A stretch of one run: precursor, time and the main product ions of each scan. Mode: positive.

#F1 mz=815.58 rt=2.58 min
74.9305 ... 1, 98.0454 ... 1, 121.0672 ... 1, 129.8624 ... 1, 175.8264 ... 1
228.7861 ... 1, 680.8305 ... 1, 815.5801 ... 100

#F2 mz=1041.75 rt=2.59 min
1040.7450 ... 87, 1041.7473 ... 100

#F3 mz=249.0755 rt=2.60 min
53.0393 ... 7, 63.9714 ... 6, 69.0341 ... 19, 71.0496 ... 4, 79.0547 ... 2
81.0340 ... 100, 82.0372 ... 4, 95.0496 ... 2, 97.0288 ... 4, 99.0444 ... 6
105.0338 ... 94, 106.0370 ... 6, 109.0286 ... 44, 110.0317 ... 3, 123.0443 ... 5
127.0389 ... 4, 219.0171 ... 2, 249.0751 ... 9

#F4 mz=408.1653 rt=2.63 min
69.0341 ... 10, 81.0339 ... 13, 85.0288 ... 10, 91.0546 ... 100, 92.0580 ... 3
97.0287 ... 14, 99.0443 ... 10, 108.0445 ... 2, 109.0286 ... 20, 114.0915 ... 11
127.0389 ... 25, 137.0594 ... 5, 145.0493 ... 5, 263.0906 ... 6

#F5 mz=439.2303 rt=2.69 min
201.0371 ... 12, 203.0519 ... 8, 259.1665 ... 19, 260.1707 ... 2, 261.1822 ... 82
262.1853 ... 10, 277.1767 ... 8, 369.1883 ... 10, 439.2300 ... 100

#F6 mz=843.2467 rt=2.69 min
62.0661 ... 3, 84.0965 ... 4, 132.0182 ... 4, 169.0461 ... 4, 295.0788 ... 4
425.1198 ... 76, 426.1205 ... 7, 441.1152 ... 100, 442.1195 ... 9, 589.1680 ... 7
654.3811 ... 4, 733.2107 ... 6

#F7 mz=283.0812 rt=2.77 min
63.9192 ... 8, 69.0340 ... 4, 81.0339 ... 11, 85.0288 ... 7, 95.0493 ... 4
97.0286 ... 2, 109.0285 ... 5, 121.0284 ... 100, 122.0317 ... 5, 139.0387 ... 10

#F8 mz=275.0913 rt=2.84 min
53.0392 ... 3, 64.0039 ... 9, 69.0340 ... 19, 81.0339 ... 56, 99.0442 ... 3
103.0542 ... 6, 109.0286 ... 19, 127.0387 ... 8, 131.0490 ... 100, 132.0522 ... 6
275.0904 ... 4

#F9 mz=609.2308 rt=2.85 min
79.0555 ... 2, 96.0807 ... 4, 114.0913 ... 21, 175.0364 ... 5, 228.1590 ... 4
363.1184 ... 9, 367.1137 ... 4, 379.1146 ... 10, 381.1283 ... 4, 382.1382 ... 26
383.1444 ... 11, 394.1384 ... 32, 395.1424 ... 5, 397.1255 ... 29, 411.1404 ... 4
412.1488 ... 100, 413.1521 ... 14, 609.2292 ... 21

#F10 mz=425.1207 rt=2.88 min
57.9904 ... 5, 61.0644 ... 4, 96.0816 ... 6, 114.0913 ... 100, 115.0946 ... 5
185.8355 ... 6, 209.1644 ... 6, 228.1587 ... 9, 259.1496 ... 5, 272.0149 ... 6
290.9590 ... 6, 425.1186 ... 22

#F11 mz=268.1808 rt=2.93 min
74.0969 ... 100, 75.1002 ... 3, 105.0338 ... 3, 175.1227 ... 15, 195.0914 ... 49
196.0947 ... 4, 268.1803 ... 16

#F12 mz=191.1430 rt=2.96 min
67.0548 ... 12, 71.0497 ... 32, 85.0652 ... 13, 93.0701 ... 12, 97.0650 ... 14
105.0700 ... 19, 107.0857 ... 62, 109.1013 ... 68, 121.1012 ... 55, 123.0804 ... 16
131.0854 ... 39, 133.1010 ... 35, 135.0803 ... 33, 145.1008 ... 12, 147.1166 ... 28
149.1323 ... 18, 173.1322 ... 51, 191.1427 ... 100

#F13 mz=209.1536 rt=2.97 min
95.0860 ... 11, 107.0858 ... 16, 109.0650 ... 100, 109.1016 ... 12, 121.1013 ... 10
123.0803 ... 14, 133.1011 ... 11, 135.0804 ... 22, 139.1118 ... 7, 149.0958 ... 8
149.1323 ... 13, 151.1116 ... 58, 173.1324 ... 11, 185.9277 ... 14, 186.9284 ... 7
191.1428 ... 56, 203.9381 ... 45, 209.1534 ... 20

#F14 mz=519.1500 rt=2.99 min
69.0341 ... 5, 81.0340 ... 4, 85.0289 ... 4, 97.0288 ... 100, 98.0320 ... 3
105.0338 ... 42, 111.0444 ... 2, 114.0915 ... 5, 121.0286 ... 79, 122.0320 ... 4
123.0444 ... 2, 217.0494 ... 3

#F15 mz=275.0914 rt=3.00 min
53.0393 ... 3, 69.0341 ... 16, 71.0497 ... 2, 81.0340 ... 76, 82.0372 ... 2
97.0287 ... 2, 99.0444 ... 5, 103.0546 ... 7, 109.0287 ... 34, 127.0391 ... 5
131.0492 ... 100, 132.0526 ... 6, 275.0909 ... 8

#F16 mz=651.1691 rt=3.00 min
114.0912 ... 8, 131.0495 ... 27, 152.0601 ... 4, 155.0315 ... 6, 229.0468 ... 7
230.0768 ... 5, 247.0574 ... 8, 273.0741 ... 8, 289.0677 ... 6, 305.6731 ... 4
356.3769 ... 4, 359.8847 ... 4, 399.1041 ... 21, 417.6628 ... 4, 492.1755 ... 5
541.1298 ... 21, 541.3028 ... 6, 651.1689 ... 100

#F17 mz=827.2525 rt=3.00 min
63.9510 ... 11, 425.1207 ... 100, 426.1237 ... 12

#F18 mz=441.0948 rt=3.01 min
61.8902 ... 42, 66.9378 ... 45, 80.0501 ... 41, 84.0531 ... 40, 84.9600 ... 94
114.0914 ... 100, 131.0492 ... 47, 191.8060 ... 46, 229.9349 ... 53, 260.1713 ... 53
303.2171 ... 53

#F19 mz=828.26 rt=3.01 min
64.0016 ... 18, 64.0052 ... 5, 131.0492 ... 12, 425.1202 ... 100, 426.1235 ... 32

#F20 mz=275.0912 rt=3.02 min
53.0392 ... 4, 69.0340 ... 18, 71.0496 ... 3, 81.0339 ... 79, 82.0373 ... 8
97.0288 ... 2, 99.0444 ... 5, 103.0544 ... 8, 109.0286 ... 33, 110.0319 ... 4
127.0391 ... 5, 131.0491 ... 100, 132.0524 ... 20, 275.0909 ... 6

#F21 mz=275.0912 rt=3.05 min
53.0391 ... 4, 63.9257 ... 11, 63.9295 ... 4, 69.0340 ... 15, 81.0339 ... 77
99.0441 ... 5, 103.0543 ... 5, 109.0284 ... 30, 127.0387 ... 4, 131.0490 ... 100
132.0522 ... 4, 133.1014 ... 4, 176.1430 ... 6, 208.8837 ... 2, 275.0909 ... 9

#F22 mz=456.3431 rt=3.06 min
96.0809 ... 4, 113.1073 ... 4, 114.0913 ... 100, 115.0948 ... 4, 131.0491 ... 12
132.1020 ... 5, 209.1648 ... 5, 211.1800 ... 3, 227.1752 ... 7, 228.1589 ... 35
245.1855 ... 11, 340.2594 ... 4, 341.2435 ... 11, 358.2693 ... 7

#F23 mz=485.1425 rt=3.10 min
64.0327 ... 2, 114.0912 ... 26, 143.1184 ... 3, 229.0694 ... 4, 317.0838 ... 100
318.0864 ... 3, 363.1040 ... 4, 375.1027 ... 4, 485.1396 ... 48

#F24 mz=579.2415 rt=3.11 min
68.9625 ... 5, 114.0914 ... 10, 250.7995 ... 5, 360.6955 ... 5, 439.8796 ... 5
469.2026 ... 7, 579.2400 ... 100

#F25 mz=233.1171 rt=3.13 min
119.0856 ... 6, 145.1013 ... 6, 172.0881 ... 26, 173.0595 ... 6, 173.0947 ... 7
174.0665 ... 6, 174.1036 ... 22, 177.0908 ... 8, 184.0878 ... 23, 188.0828 ... 96
189.0893 ... 17, 200.0827 ... 26, 203.1063 ... 100, 204.1096 ... 11, 205.1220 ... 30
215.1063 ... 43, 216.1105 ... 6, 233.1168 ... 55

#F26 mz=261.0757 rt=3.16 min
93.0337 ... 12, 95.0493 ... 8, 97.0286 ... 11, 121.0284 ... 18, 131.0853 ... 9
139.0388 ... 11, 157.0645 ... 13, 159.0802 ... 94, 160.0836 ... 9, 167.0336 ... 12
169.0644 ... 44, 171.0800 ... 13, 185.0595 ... 18, 187.0751 ... 75, 197.0594 ... 57
215.0699 ... 100, 216.0730 ... 10, 261.0752 ... 18

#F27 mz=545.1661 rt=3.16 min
69.0340 ... 2, 97.0286 ... 19, 105.0337 ... 18, 119.0491 ... 5, 147.0438 ... 100
148.0473 ... 5, 159.0802 ... 4, 187.0751 ... 2, 197.0596 ... 2, 215.0696 ... 3

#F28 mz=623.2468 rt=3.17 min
114.0914 ... 13, 147.0434 ... 5, 159.9768 ... 3, 189.0499 ... 3, 363.1194 ... 5
379.1130 ... 13, 381.1294 ... 4, 382.1381 ... 30, 383.1443 ... 15, 383.1898 ... 3
394.1371 ... 34, 397.1266 ... 37, 411.1426 ... 5, 412.0932 ... 4, 412.1487 ... 100
413.1523 ... 16, 523.1779 ... 3, 623.2479 ... 21

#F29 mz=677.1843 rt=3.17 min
64.9089 ... 4, 93.1197 ... 3, 114.0915 ... 8, 116.1300 ... 4, 123.0231 ... 4
127.1020 ... 4, 147.0440 ... 6, 186.0290 ... 4, 255.0620 ... 6, 273.0713 ... 15
289.0692 ... 5, 394.2413 ... 4, 399.1029 ... 20, 445.1112 ... 6, 567.1444 ... 22
677.1850 ... 100

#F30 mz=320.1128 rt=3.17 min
96.0447 ... 6, 97.0287 ... 16, 114.0551 ... 15, 119.0490 ... 3, 138.0548 ... 16
147.0439 ... 100, 148.0472 ... 6

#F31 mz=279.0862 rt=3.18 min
97.0287 ... 59, 98.0319 ... 3, 119.0490 ... 5, 147.0438 ... 100, 148.0470 ... 7
149.0232 ... 16, 159.0805 ... 3

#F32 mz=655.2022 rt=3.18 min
97.0286 ... 16, 105.0337 ... 27, 119.0492 ... 4, 147.0439 ... 100, 148.0479 ... 5

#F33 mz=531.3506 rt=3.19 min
105.0333 ... 7, 114.0915 ... 15, 116.0129 ... 3, 203.0529 ... 11, 249.0614 ... 5
314.0989 ... 4, 351.2860 ... 20, 531.3495 ... 100

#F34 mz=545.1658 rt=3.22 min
64.0698 ... 3, 64.0732 ... 12, 69.0339 ... 4, 97.0287 ... 20, 105.0336 ... 21
119.0491 ... 4, 147.0438 ... 100, 148.0472 ... 5

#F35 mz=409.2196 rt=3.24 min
54.0347 ... 2, 81.0703 ... 3, 95.0861 ... 4, 107.0860 ... 4, 109.1013 ... 4
114.0912 ... 5, 152.9867 ... 2, 157.8097 ... 2, 230.8818 ... 2, 265.1322 ... 2
347.2307 ... 2, 409.2190 ... 100

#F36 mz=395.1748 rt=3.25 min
57.0705 ... 2, 98.0966 ... 100, 99.0998 ... 4, 182.1536 ... 16, 294.0878 ... 2
311.1165 ... 55, 312.1189 ... 5, 395.1711 ... 3

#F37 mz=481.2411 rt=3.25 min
61.9995 ... 3, 69.0705 ... 4, 81.0705 ... 3, 108.8640 ... 3, 109.1014 ... 3
110.1303 ... 3, 114.0915 ... 21, 145.1911 ... 4, 148.1547 ... 3, 195.9465 ... 4
197.8298 ... 4, 243.0471 ... 41, 245.0627 ... 47, 259.1653 ... 27, 261.1819 ... 100
262.1852 ... 8, 481.2396 ... 79

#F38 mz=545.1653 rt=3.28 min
69.0339 ... 4, 85.0287 ... 2, 97.0285 ... 18, 105.0335 ... 20, 119.0488 ... 6
147.0436 ... 100, 148.0470 ... 5, 159.0801 ... 3

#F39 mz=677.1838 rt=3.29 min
114.0915 ... 9, 147.0434 ... 9, 158.0662 ... 7, 255.0629 ... 8, 296.6993 ... 6
313.3895 ... 8, 399.1040 ... 10, 567.1443 ... 9, 677.1810 ... 100

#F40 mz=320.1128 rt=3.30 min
96.0446 ... 3, 97.0286 ... 13, 114.0548 ... 11, 119.0489 ... 6, 138.0549 ... 16
147.0438 ... 100, 148.0471 ... 5

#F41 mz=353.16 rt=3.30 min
69.0705 ... 4, 70.0072 ... 3, 77.9922 ... 3, 147.0436 ... 13, 161.1746 ... 3
185.0417 ... 100, 191.1035 ... 25, 221.0198 ... 4, 321.1927 ... 3, 353.1569 ... 17

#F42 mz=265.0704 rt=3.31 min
53.0391 ... 4, 69.0340 ... 13, 81.0339 ... 70, 95.0493 ... 4, 97.0288 ... 3
99.0441 ... 7, 109.0286 ... 37, 121.0284 ... 100, 122.0317 ... 9, 127.0388 ... 4
139.0389 ... 8, 265.0700 ... 10

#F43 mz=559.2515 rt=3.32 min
74.9817 ... 4, 114.0913 ... 6, 178.0371 ... 4, 223.9012 ... 4, 259.1663 ... 30
261.1818 ... 96, 262.1852 ... 9, 277.1772 ... 5, 321.0574 ... 100, 323.0730 ... 80
324.0746 ... 7, 506.5393 ... 4, 523.0828 ... 4, 559.2491 ... 59

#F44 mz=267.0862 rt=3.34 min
69.0339 ... 7, 74.0968 ... 3, 79.0545 ... 5, 81.0339 ... 11, 85.0287 ... 10
97.0287 ... 4, 105.0336 ... 100, 106.0368 ... 5, 109.0283 ... 4, 123.0439 ... 9
245.0459 ... 4

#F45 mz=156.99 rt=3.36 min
53.9397 ... 7, 72.9375 ... 5, 73.9381 ... 2, 74.9380 ... 29, 78.9974 ... 11
92.9483 ... 10, 97.0078 ... 32, 106.9921 ... 67, 110.0714 ... 6, 113.9635 ... 4
114.9653 ... 4, 115.9641 ... 100, 125.0024 ... 100, 126.9552 ... 10, 133.9499 ... 6
133.9743 ... 23, 144.9657 ... 4, 151.9602 ... 3

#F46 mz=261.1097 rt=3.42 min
55.0546 ... 2, 58.0658 ... 2, 95.0861 ... 3, 109.1016 ... 2, 128.0498 ... 3
145.1020 ... 2, 165.0917 ... 3, 192.9624 ... 3, 237.9084 ... 2, 261.1091 ... 100

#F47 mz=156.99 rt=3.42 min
53.9397 ... 8, 72.9377 ... 5, 73.9380 ... 3, 74.9380 ... 27, 78.9974 ... 11
92.9484 ... 11, 97.0078 ... 29, 106.9921 ... 70, 110.0714 ... 5, 113.9639 ... 4
114.9663 ... 4, 115.9641 ... 97, 125.0024 ... 100, 126.9553 ... 9, 133.9502 ... 4
133.9744 ... 23, 144.9658 ... 3

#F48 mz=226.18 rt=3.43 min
55.0547 ... 22, 57.0705 ... 23, 67.0547 ... 26, 69.0703 ... 27, 81.0703 ... 56
83.0859 ... 65, 93.0701 ... 25, 95.0858 ... 58, 97.0649 ... 15, 97.1014 ... 47
107.0857 ... 40, 111.0803 ... 15, 114.0913 ... 15, 121.1013 ... 33, 124.1123 ... 17
163.1479 ... 50, 180.1743 ... 100, 226.1795 ... 31

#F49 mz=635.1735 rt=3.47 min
59.0544 ... 3, 105.0336 ... 6, 114.0916 ... 5, 137.0208 ... 5, 155.0311 ... 5
225.0991 ... 4, 231.0624 ... 7, 259.0585 ... 4, 273.0752 ... 11, 330.7501 ... 3
397.1449 ... 3, 399.1046 ... 16, 525.1359 ... 33, 563.1825 ... 3, 635.1727 ... 100

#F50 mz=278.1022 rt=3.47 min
56.0501 ... 2, 60.0449 ... 3, 68.0499 ... 2, 69.0339 ... 3, 84.0448 ... 3
86.0604 ... 3, 95.0492 ... 2, 96.0446 ... 16, 97.0287 ... 87, 98.0321 ... 3
105.0337 ... 100, 106.0370 ... 6, 114.0550 ... 26, 138.0548 ... 81, 139.0578 ... 4
149.0234 ... 6, 156.0652 ... 3, 278.1022 ... 18

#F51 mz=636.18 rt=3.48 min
97.0285 ... 7, 105.0339 ... 27, 132.0182 ... 7, 155.0309 ... 11, 213.0531 ... 9
231.0628 ... 31, 273.0727 ... 15, 289.0661 ... 11, 310.8013 ... 8, 339.3816 ... 7
399.1048 ... 33, 400.1075 ... 12, 525.1366 ... 23, 526.1396 ... 13, 636.1761 ... 100

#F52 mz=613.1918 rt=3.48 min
69.0340 ... 2, 85.0287 ... 6, 97.0286 ... 18, 105.0337 ... 100, 114.0917 ... 2
123.0444 ... 10, 161.0590 ... 4, 189.0545 ... 15

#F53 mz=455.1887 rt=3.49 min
97.0288 ... 2, 105.0337 ... 14, 114.0914 ... 1, 147.0441 ... 1, 455.1884 ... 100

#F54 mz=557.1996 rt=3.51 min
105.0338 ... 22, 114.0911 ... 4, 203.0528 ... 5, 273.9828 ... 4, 377.1394 ... 4
557.1986 ... 100

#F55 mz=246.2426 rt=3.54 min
57.0704 ... 2, 64.0147 ... 1, 70.0657 ... 2, 85.1013 ... 1, 88.0759 ... 9
95.0859 ... 1, 102.0918 ... 2, 106.0864 ... 8, 145.1009 ... 1, 222.9313 ... 1
228.2320 ... 11, 246.2422 ... 100

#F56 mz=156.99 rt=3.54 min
53.9397 ... 6, 72.9375 ... 4, 73.9382 ... 2, 74.9380 ... 27, 78.9975 ... 11
92.9484 ... 10, 97.0078 ... 30, 106.9921 ... 62, 110.0714 ... 6, 113.9638 ... 4
114.9666 ... 3, 115.9641 ... 88, 125.0024 ... 100, 126.9554 ... 9, 133.9501 ... 4
133.9744 ... 20, 144.9657 ... 3, 151.9603 ... 2

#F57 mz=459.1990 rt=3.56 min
75.9654 ... 4, 83.0657 ... 4, 114.0909 ... 17, 148.1373 ... 4, 162.9732 ... 4
255.0662 ... 14, 305.0622 ... 8, 307.0779 ... 7, 459.1978 ... 100

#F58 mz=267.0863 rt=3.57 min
69.0340 ... 6, 79.0547 ... 2, 81.0338 ... 14, 85.0289 ... 7, 95.0494 ... 2
105.0337 ... 100, 106.0372 ... 3, 109.0286 ... 3, 123.0435 ... 11, 203.8806 ... 3

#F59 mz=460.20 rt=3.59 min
55.0317 ... 8, 114.0915 ... 29, 169.1243 ... 10, 170.8696 ... 8, 222.0977 ... 9
304.1942 ... 8, 305.0623 ... 18, 307.0775 ... 20, 308.0833 ... 10, 460.2018 ... 100

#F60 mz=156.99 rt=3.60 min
53.9397 ... 6, 72.9375 ... 4, 74.9380 ... 27, 78.9974 ... 11, 92.9483 ... 9
97.0078 ... 28, 106.9921 ... 63, 110.0714 ... 6, 113.9638 ... 5, 114.9652 ... 4
115.9641 ... 95, 125.0024 ... 100, 126.9552 ... 9, 133.9499 ... 4, 133.9744 ... 24
144.9661 ... 3, 151.9604 ... 3

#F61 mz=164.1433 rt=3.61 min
55.9350 ... 5, 64.0252 ... 9, 72.9376 ... 15, 84.9597 ... 3, 90.9479 ... 10
93.0701 ... 1, 95.0493 ... 4, 100.0245 ... 3, 105.0698 ... 1, 105.9347 ... 1
107.0857 ... 3, 113.9638 ... 63, 119.0491 ... 3, 121.1013 ... 2, 131.9741 ... 17
137.0958 ... 2, 147.0438 ... 14, 164.1430 ... 100

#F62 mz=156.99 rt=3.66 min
53.9397 ... 7, 72.9376 ... 5, 74.9380 ... 29, 78.9974 ... 10, 92.9484 ... 9
97.0079 ... 29, 106.9921 ... 61, 110.0715 ... 4, 113.9639 ... 4, 114.9669 ... 4
115.9641 ... 100, 125.0025 ... 99, 126.9554 ... 8, 131.9739 ... 2, 133.9501 ... 5
133.9744 ... 23, 144.9658 ... 3, 151.9601 ... 3

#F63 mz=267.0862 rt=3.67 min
57.0706 ... 3, 69.0341 ... 5, 69.0703 ... 3, 74.0970 ... 3, 79.0546 ... 3
81.0338 ... 14, 81.0703 ... 3, 85.0289 ... 8, 93.0704 ... 2, 95.0858 ... 3
105.0337 ... 100, 106.0374 ... 3, 109.0288 ... 3, 121.1014 ... 3, 123.0444 ... 5
220.8842 ... 7, 239.1480 ... 3, 245.0465 ... 3

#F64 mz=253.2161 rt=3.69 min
55.0549 ... 41, 67.0547 ... 55, 69.0705 ... 100, 81.0703 ... 86, 83.0860 ... 81
93.0702 ... 31, 95.0859 ... 79, 97.1015 ... 59, 107.0857 ... 29, 109.1014 ... 50
119.0856 ... 32, 121.1011 ... 49, 123.1170 ... 23, 133.1014 ... 36, 135.1168 ... 56
147.1166 ... 29, 161.1317 ... 23, 217.1948 ... 21

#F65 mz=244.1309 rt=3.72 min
97.1014 ... 5, 116.9717 ... 4, 121.1015 ... 4, 134.0071 ... 3, 145.1012 ... 4
147.0440 ... 16, 163.1116 ... 6, 175.0385 ... 19, 185.1329 ... 3, 191.0333 ... 21
203.0338 ... 19, 203.0704 ... 10, 203.1040 ... 100, 204.1078 ... 5, 217.0495 ... 5
229.0477 ... 7, 230.0561 ... 4, 238.8786 ... 10

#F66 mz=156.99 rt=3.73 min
53.9398 ... 6, 72.9377 ... 5, 73.9381 ... 2, 74.9381 ... 31, 78.9975 ... 9
92.9485 ... 9, 97.0080 ... 26, 106.9923 ... 57, 110.0716 ... 5, 113.9640 ... 4
114.9657 ... 4, 115.9643 ... 100, 125.0026 ... 88, 126.9555 ... 7, 133.9503 ... 4
133.9746 ... 24, 144.9659 ... 3

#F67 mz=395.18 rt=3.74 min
98.0967 ... 100, 99.1000 ... 5, 182.1537 ... 19, 311.1169 ... 61, 312.1194 ... 5

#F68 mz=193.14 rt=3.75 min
72.0449 ... 4, 100.0760 ... 7, 119.0493 ... 100, 120.0526 ... 16, 193.1417 ... 12

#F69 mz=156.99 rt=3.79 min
53.9397 ... 6, 72.9377 ... 4, 73.9382 ... 2, 74.9380 ... 30, 78.9975 ... 10
92.9484 ... 11, 97.0078 ... 28, 106.9921 ... 58, 110.0714 ... 4, 113.9636 ... 4
114.9663 ... 3, 115.9641 ... 100, 125.0025 ... 85, 126.9552 ... 7, 133.9503 ... 3
133.9745 ... 24, 144.9656 ... 3

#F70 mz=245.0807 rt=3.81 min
91.0545 ... 7, 97.0286 ... 9, 128.0619 ... 9, 129.0699 ... 8, 131.0490 ... 4
141.0695 ... 16, 143.0854 ... 100, 144.0888 ... 11, 153.0697 ... 36, 155.0855 ... 19
157.0645 ... 5, 169.0646 ... 20, 171.0802 ... 45, 181.0645 ... 33, 199.0752 ... 97
200.0786 ... 13, 227.0697 ... 7, 245.0808 ... 15

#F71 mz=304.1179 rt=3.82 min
96.0446 ... 8, 97.0287 ... 25, 103.0545 ... 5, 109.1013 ... 2, 114.0551 ... 15
131.0491 ... 100, 132.0527 ... 5, 138.0548 ... 32, 226.8933 ... 2, 304.1169 ... 3

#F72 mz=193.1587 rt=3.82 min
71.0498 ... 11, 81.0702 ... 17, 93.0703 ... 21, 95.0858 ... 16, 105.0701 ... 21
107.0857 ... 62, 109.1012 ... 12, 111.0804 ... 21, 119.0492 ... 55, 119.0856 ... 35
121.1013 ... 10, 123.0807 ... 15, 133.1012 ... 43, 135.0441 ... 10, 135.1167 ... 100
137.0958 ... 20, 175.1479 ... 69, 193.1583 ... 70

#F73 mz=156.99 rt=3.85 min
53.9397 ... 5, 72.9376 ... 4, 74.9380 ... 29, 78.9975 ... 10, 92.9484 ... 10
97.0079 ... 27, 106.9921 ... 61, 110.0714 ... 5, 113.9637 ... 4, 114.9655 ... 3
115.9641 ... 100, 125.0025 ... 84, 126.9554 ... 8, 133.9498 ... 4, 133.9745 ... 23
144.9656 ... 3

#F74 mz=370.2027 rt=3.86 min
58.0658 ... 30, 106.0653 ... 100, 107.0687 ... 3, 147.0913 ... 2, 195.0911 ... 2
313.1438 ... 4, 370.2021 ... 11

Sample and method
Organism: Euphorbiaceae
Instrument: Q-Exactive Plus
Preparation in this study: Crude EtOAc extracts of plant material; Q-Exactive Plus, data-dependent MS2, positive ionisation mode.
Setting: New Caledonia
Method: Q-Exactive Plus, ddMS2, positive mode
Extract: ethyl acetate
Material: plant crude extract
Title: New Caledonian Euphorbiaceae part1
Keywords: euphorbiaceae, new-caledonia
